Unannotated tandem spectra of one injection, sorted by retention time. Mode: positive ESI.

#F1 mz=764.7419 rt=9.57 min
283.2617	100
284.2650	27
762.6774	17
281.2458	12
282.2517	7
761.5388	7
755.5406	6
166.1284	6
509.3799	6
727.6108	5

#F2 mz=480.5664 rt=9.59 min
256.2635	100
141.1122	90
283.1748	43
156.1771	37
102.0910	36
465.3835	36
457.1290	33
100.0748	31
109.1072	31
133.0854	31

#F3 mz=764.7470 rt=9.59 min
283.2619	100
284.2645	31
762.6688	15
563.4218	7
312.7168	6
232.8356	6
365.1320	6
545.4363	5
291.2189	5
307.2714	5

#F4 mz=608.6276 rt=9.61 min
590.5528	100
591.5547	46
572.5385	41
262.2515	38
214.1560	18
605.5016	16
233.1735	16
173.1535	14
295.1846	14
606.5071	13

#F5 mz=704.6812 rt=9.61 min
365.1357	100
309.2787	31
702.6251	29
366.1388	24
281.2449	13
310.2803	11
367.1458	7
503.3969	5
702.4683	5
291.2188	4

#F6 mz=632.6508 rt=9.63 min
283.2628	100
630.5543	16
241.2144	10
630.4675	8
281.2490	7
615.5419	7
297.2780	6
323.2973	5
127.1440	5
185.0928	5

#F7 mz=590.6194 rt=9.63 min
283.2631	100
284.2675	26
262.2509	24
572.5451	21
587.4597	21
588.4955	15
588.4517	14
560.5266	12
389.3195	10
571.5385	10

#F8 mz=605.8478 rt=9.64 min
262.2529	100
590.5496	79
591.5489	42
365.1338	27
250.2530	23
366.1352	22
280.2646	21
603.8061	21
598.7860	18
598.1197	18

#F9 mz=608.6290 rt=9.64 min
590.5479	100
591.5553	68
262.2543	41
572.5396	34
573.5418	32
301.2201	30
173.1534	29
243.1695	25
560.5414	17
309.2783	17

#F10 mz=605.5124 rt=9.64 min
262.2530	100
590.5506	72
365.1367	34
255.2319	25
603.4719	24
598.7936	21
591.5553	20
600.1043	20
366.1367	17
261.1141	15

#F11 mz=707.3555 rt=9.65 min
365.1362	100
366.1400	40
309.2782	18
310.2825	12
704.6144	9
280.2527	8
282.2434	7
367.1453	6
281.2520	6
307.1096	6

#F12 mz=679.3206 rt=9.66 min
365.1359	100
337.1046	59
366.1377	28
338.1070	18
283.2648	16
676.6046	11
677.6086	7
233.1751	5
367.1405	4
298.7420	3

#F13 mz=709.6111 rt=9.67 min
365.1342	100
366.1375	29
309.2772	24
707.5756	8
367.1387	5
310.2837	5
255.2272	3
283.2593	3
706.5858	3
551.3238	3

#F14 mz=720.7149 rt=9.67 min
283.2614	100
718.6254	23
173.1537	22
175.1341	21
281.2484	18
683.5928	17
284.2638	16
289.2340	15
381.1110	15
714.5306	14

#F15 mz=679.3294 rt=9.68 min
365.1353	100
337.1045	67
366.1388	32
338.1078	20
283.2623	11
677.6082	11
676.6069	9
284.2639	4
367.1442	4
233.1726	3

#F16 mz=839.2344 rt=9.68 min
227.1941	100
173.1508	79
309.2794	62
117.0904	55
231.1926	39
836.7242	39
835.7120	38
115.1128	35
175.1303	35
269.2436	32

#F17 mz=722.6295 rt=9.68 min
283.2611	100
720.6301	73
173.1516	14
284.2667	14
381.1034	14
720.1953	13
714.5370	11
231.1894	11
722.6345	11
117.0878	10

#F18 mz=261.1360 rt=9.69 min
207.1394	100
243.1628	81
102.0455	74
169.1195	68
201.8989	68
243.8857	64
259.1105	64
227.1635	61

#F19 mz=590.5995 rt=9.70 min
283.2627	100
255.2319	79
256.2353	25
284.2657	18
571.5317	17
337.1060	15
588.5562	15
389.3206	14
199.1691	10
573.5145	9

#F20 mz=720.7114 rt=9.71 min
283.2620	100
214.1557	41
284.2685	32
298.7392	31
233.1759	28
272.1924	26
117.0920	24
714.5337	21
173.1543	20
243.1785	18

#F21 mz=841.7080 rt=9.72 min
839.1404	100
838.6321	83
839.6385	54
840.1380	21
173.1537	20
175.1313	19
231.1977	12
115.1109	9
159.1404	8
831.1218	8

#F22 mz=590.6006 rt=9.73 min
283.2614	100
255.2304	40
256.2341	13
571.5258	13
389.3288	12
337.1115	11
213.1885	10
390.3270	10
199.1707	10
284.2675	8

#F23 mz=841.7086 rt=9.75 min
839.1362	100
838.6342	64
839.6399	56
840.1330	31
115.1126	28
173.1545	20
117.0897	11
231.1930	9
839.9697	8
233.1716	7

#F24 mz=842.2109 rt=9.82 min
839.1313	100
838.6357	61
839.6359	47
173.1530	18
840.1365	17
117.0920	10
233.1740	9
840.6477	9
291.2162	5
311.2144	5

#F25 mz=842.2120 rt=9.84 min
839.1365	100
839.6367	64
838.6355	55
840.1326	30
173.1525	13
117.0922	13
115.1112	10
175.1329	10
231.1931	9
233.1823	7

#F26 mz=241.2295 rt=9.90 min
163.0731	100
123.1167	60
239.0818	58
197.9883	47
223.1419	42
124.1235	40
238.9153	40
201.8624	38
100.1125	37
121.1007	37

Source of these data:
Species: Homo sapiens
Instrument: maXis
Material: skin swab
Study: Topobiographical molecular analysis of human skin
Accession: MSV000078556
